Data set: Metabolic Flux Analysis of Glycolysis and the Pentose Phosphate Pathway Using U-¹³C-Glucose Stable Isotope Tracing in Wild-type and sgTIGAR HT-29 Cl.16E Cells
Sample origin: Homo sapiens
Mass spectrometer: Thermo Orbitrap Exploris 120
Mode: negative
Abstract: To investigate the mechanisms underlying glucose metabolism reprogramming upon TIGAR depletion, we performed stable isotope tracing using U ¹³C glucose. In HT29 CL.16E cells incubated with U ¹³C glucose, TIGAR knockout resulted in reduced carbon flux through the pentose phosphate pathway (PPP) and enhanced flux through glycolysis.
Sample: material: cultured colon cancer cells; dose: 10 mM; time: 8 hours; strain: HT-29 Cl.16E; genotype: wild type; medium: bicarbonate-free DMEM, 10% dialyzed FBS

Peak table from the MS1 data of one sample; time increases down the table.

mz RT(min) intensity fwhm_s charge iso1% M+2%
181.053 5.24 2.1e5 2 - - -
194.030 5.24 2.1e5 2 - - -
112.012 5.24 2.0e5 2 - - -
281.249 5.24 2.0e5 13 - - -
410.015 5.24 1.8e5 2 - - -
346.039 5.24 1.8e5 3 - - -
128.035 5.24 1.4e6 3 - - -
78.959 5.24 1.3e6 3 - - -
639.157 5.24 1.2e6 3 1 55 -
177.034 5.24 1.0e6 2 - - -
312.086 5.24 8.3e5 3 - - -
661.139 5.24 5.8e5 3 1 50 47
111.009 5.24 5.8e5 2 - - -
408.008 5.24 5.4e5 2 1 22 -
292.079 5.24 5.2e5 2 - - -
613.160 5.24 4.6e5 2 - - -
76.520 5.24 4.2e5 2 - - -
258.092 5.24 3.4e5 2 - - -
615.167 5.24 3.2e5 2 - - -
113.015 5.24 2.6e5 2 - - -
990.202 5.24 2.4e5 3 1 59 -
242.078 5.24 2.2e5 2 - - -
185.057 5.24 2.1e5 3 - - -
87.009 5.24 2.0e5 3 - - -
145.053 5.24 1.9e5 2 - - -
641.091 5.24 1.9e5 49 - - -
293.176 5.24 1.9e5 1 - - -
617.173 5.24 1.9e5 2 - - -
406.002 5.25 1.4e6 2 1 17 8
191.020 5.25 1.3e6 2 - - -
210.088 5.25 7.1e5 2 - - -
344.032 5.25 6.4e5 3 - - -
309.082 5.25 6.0e5 3 - - -
195.033 5.25 4.4e5 2 - - -
986.189 5.25 3.1e5 3 1 51 -
130.042 5.25 3.1e5 2 - - -
171.041 5.25 2.3e5 3 - - -
989.198 5.25 2.3e5 2 - - -
305.045 5.25 2.1e5 2 - - -
197.040 5.25 1.8e5 2 - - -
143.046 5.25 1.7e6 2 - - -
203.087 5.25 1.2e6 2 - - -
256.085 5.25 1.2e6 2 - - -
325.991 5.25 6.7e5 2 - - -
660.135 5.25 4.4e5 3 - - -
277.105 5.25 3.9e5 2 - - -
167.066 5.25 3.7e5 1 - - -
966.214 5.25 3.2e5 3 1 68 -
964.208 5.25 3.2e5 3 - - -
267.072 5.25 3.1e5 4 - - -
196.037 5.25 2.5e5 2 - - -
1008.171 5.25 2.4e5 3 1 62 -
673.098 5.25 2.3e5 3 - - -
212.095 5.25 2.2e5 2 - - -
162.014 5.25 2.0e5 2 - - -
657.124 5.26 1.6e6 3 - - -
679.106 5.26 1.0e6 4 1 28 -
391.093 5.26 7.1e5 2 - - -
133.014 5.26 7.1e5 3 - - -
382.122 5.26 2.3e5 2 - - -
136.024 5.26 2.1e5 4 - - -
695.080 5.26 2.1e5 4 - - -
664.148 5.26 1.9e5 3 - - -
653.123 5.26 1.8e5 3 - - -
681.113 5.26 7.1e5 4 1 40 -
165.059 5.26 3.6e5 2 - - -
434.050 5.26 2.7e5 3 - - -
101.024 5.26 2.1e5 2 - - -
161.046 5.27 1.2e6 2 1 9 11
664.118 5.27 6.4e5 2 1 28 -
352.047 5.27 4.7e5 5 - - -
167.066 5.27 4.3e5 2 - - -
99.045 5.27 3.9e5 2 - - -
179.056 5.27 3.3e5 22 - - -
701.088 5.27 3.3e5 5 1 37 73
201.026 5.27 1.4e6 19 1 18 -
669.134 5.27 8.0e5 2 1 17 -
674.151 5.27 4.2e5 2 1 44 -
723.070 5.27 2.0e5 2 - - -
354.054 5.27 1.9e5 3 - - -
432.043 5.28 7.1e5 3 - - -
514.047 5.28 4.8e5 3 - - -
448.017 5.28 1.9e5 5 - - -
321.130 5.28 4.4e5 4 1 17 -
596.050 5.28 2.1e5 3 - - -
607.184 5.28 1.9e5 4 - - -
146.966 5.29 1.4e6 3 - - -
154.062 5.29 8.4e5 4 1 10 -
116.973 5.29 2.1e5 2 - - -
194.906 5.29 5.8e5 4 - - -
143.991 5.29 3.3e5 2 - - -
239.040 5.30 4.2e5 3 - - -
305.023 5.30 3.7e5 3 1 11 -
387.026 5.30 2.2e5 4 1 18 -
78.959 5.31 4.2e5 1 - - -
340.058 5.32 2.9e5 2 - - -
684.084 5.32 6.8e5 2 1 24 -
694.117 5.32 4.4e5 2 1 46 20
754.139 5.32 2.9e5 2 1 46 19
654.073 5.32 1.9e5 2 1 42 -
